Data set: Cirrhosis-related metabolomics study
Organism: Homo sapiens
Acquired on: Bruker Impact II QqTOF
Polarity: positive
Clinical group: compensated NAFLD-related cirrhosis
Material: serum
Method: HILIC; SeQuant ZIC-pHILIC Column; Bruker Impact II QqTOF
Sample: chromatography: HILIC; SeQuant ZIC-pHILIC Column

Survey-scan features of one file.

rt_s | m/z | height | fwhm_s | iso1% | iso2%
1125 | 116.986 | 4.9e2 | 5 | - | -
1126 | 311.201 | 7.0e2 | 6 | - | -
1129 | 173.985 | 6.1e2 | 3 | - | -
1132 | 175.027 | 7.2e2 | 24 | - | -
1133 | 186.995 | 7.2e2 | 5 | - | -
1133 | 202.969 | 4.9e2 | 6 | - | -
1134 | 147.113 | 4.0e2 | 6 | - | -
1136 | 217.038 | 4.9e2 | 4 | - | -
1136 | 173.984 | 5.1e2 | 7 | - | -
1136 | 112.896 | 4.6e2 | 2 | - | -
1137 | 246.208 | 5.8e2 | 3 | - | -
1138 | 158.996 | 5.5e2 | 4 | - | -
1139 | 116.986 | 8.2e2 | 5 | - | -
1139 | 329.210 | 4.2e2 | 3 | - | -
1142 | 177.006 | 5.2e2 | 5 | - | -
1142 | 116.986 | 5.0e2 | 9 | - | -
1143 | 90.977 | 4.6e2 | 4 | - | -
1146 | 315.231 | 5.2e2 | 9 | - | -
1150 | 173.985 | 5.9e2 | 3 | - | -
1150 | 217.037 | 5.8e2 | 16 | - | -
1153 | 158.996 | 6.0e2 | 28 | - | -
1154 | 140.068 | 1.1e3 | 48 | - | -
1154 | 175.027 | 8.7e2 | 39 | - | -
1159 | 155.974 | 1.0e3 | 14 | - | -
1160 | 82.026 | 9.8e2 | 33 | - | -
1161 | 315.234 | 6.5e2 | 12 | - | -
1162 | 116.986 | 5.8e2 | 6 | - | -
1162 | 217.038 | 6.1e2 | 8 | - | -
1163 | 177.007 | 5.8e2 | 11 | - | -
1164 | 73.065 | 5.6e2 | 4 | - | -
1165 | 173.985 | 5.4e2 | 14 | - | -
1166 | 246.206 | 9.6e2 | 54 | - | -
1168 | 116.986 | 4.5e2 | 3 | - | -
1170 | 125.071 | 4.0e2 | 4 | - | -
1171 | 329.211 | 5.0e2 | 4 | - | -
1171 | 173.985 | 6.3e2 | 4 | - | -
1174 | 315.232 | 6.7e2 | 11 | - | -
1176 | 116.986 | 4.9e2 | 9 | - | -
1177 | 73.065 | 4.3e2 | 4 | - | -
1180 | 175.118 | 4.6e2 | 6 | - | -
1183 | 329.209 | 5.5e2 | 4 | - | -
1183 | 217.038 | 5.8e2 | 12 | - | -
1185 | 177.006 | 5.0e2 | 3 | - | -
1186 | 116.986 | 5.4e2 | 7 | - | -
1187 | 311.200 | 9.1e2 | 28 | - | -
1188 | 315.231 | 7.0e2 | 16 | - | -
1194 | 73.065 | 6.1e2 | 15 | - | -
1195 | 116.986 | 8.0e2 | 12 | - | -
1195 | 158.996 | 7.6e2 | 32 | - | -
1196 | 329.209 | 6.1e2 | 4 | - | -
1198 | 177.006 | 5.9e2 | 4 | - | -
1201 | 173.985 | 7.5e2 | 7 | - | -
1203 | 177.007 | 7.9e2 | 10 | - | -
1204 | 163.018 | 5.0e2 | 7 | - | -
1209 | 158.995 | 5.4e2 | 5 | - | -
1210 | 217.039 | 7.8e2 | 5 | - | -
1213 | 116.986 | 8.7e2 | 4 | - | -
1215 | 246.207 | 7.0e2 | 18 | - | -
1217 | 217.037 | 6.3e2 | 2 | - | -
1218 | 73.064 | 4.5e2 | 3 | - | -
1218 | 177.008 | 5.8e2 | 2 | - | -
1220 | 163.017 | 5.2e2 | 5 | - | -
1222 | 158.996 | 6.9e2 | 19 | - | -
1224 | 217.038 | 5.1e2 | 4 | - | -
1228 | 163.018 | 5.6e2 | 5 | - | -
1231 | 311.200 | 8.8e2 | 52 | - | -
1232 | 217.037 | 5.1e2 | 2 | - | -
1234 | 158.996 | 8.0e2 | 17 | - | -
1236 | 217.037 | 6.3e2 | 4 | - | -
1236 | 235.048 | 4.7e2 | 3 | - | -
1239 | 246.205 | 6.5e2 | 7 | - | -
1240 | 175.027 | 9.0e2 | 20 | - | -
1241 | 173.984 | 4.9e2 | 2 | - | -
1242 | 177.007 | 7.4e2 | 31 | - | -
1242 | 246.206 | 6.1e2 | 6 | - | -
1243 | 217.037 | 6.0e2 | 4 | - | -
1244 | 140.068 | 6.8e2 | 16 | - | -
1244 | 116.986 | 5.5e2 | 13 | - | -
1246 | 82.026 | 9.1e2 | 6 | - | -
1246 | 315.232 | 9.5e2 | 25 | - | -
1248 | 125.071 | 6.0e2 | 7 | - | -
1248 | 114.067 | 1.5e3 | 8 | - | -
1248 | 173.985 | 6.1e2 | 4 | - | -
1249 | 329.211 | 5.8e2 | 4 | - | -
1251 | 163.018 | 6.6e2 | 26 | - | -
1253 | 217.038 | 7.0e2 | 36 | - | -
1255 | 116.986 | 4.8e2 | 2 | - | -
1256 | 311.200 | 9.5e2 | 17 | - | -
1258 | 116.986 | 7.8e2 | 13 | - | -
1260 | 235.048 | 4.4e2 | 4 | - | -
1261 | 246.205 | 6.2e2 | 14 | - | -
1262 | 147.113 | 4.9e2 | 4 | - | -
1269 | 140.067 | 5.8e2 | 1 | - | -
1269 | 132.102 | 4.2e2 | 2 | - | -
1269 | 173.984 | 6.2e2 | 8 | - | -
1270 | 125.071 | 6.1e2 | 6 | - | -
1271 | 246.205 | 6.2e2 | 7 | - | -
1271 | 158.996 | 7.3e2 | 35 | - | -
1272 | 132.101 | 4.7e2 | 2 | - | -
1274 | 311.200 | 1.0e3 | 25 | - | -
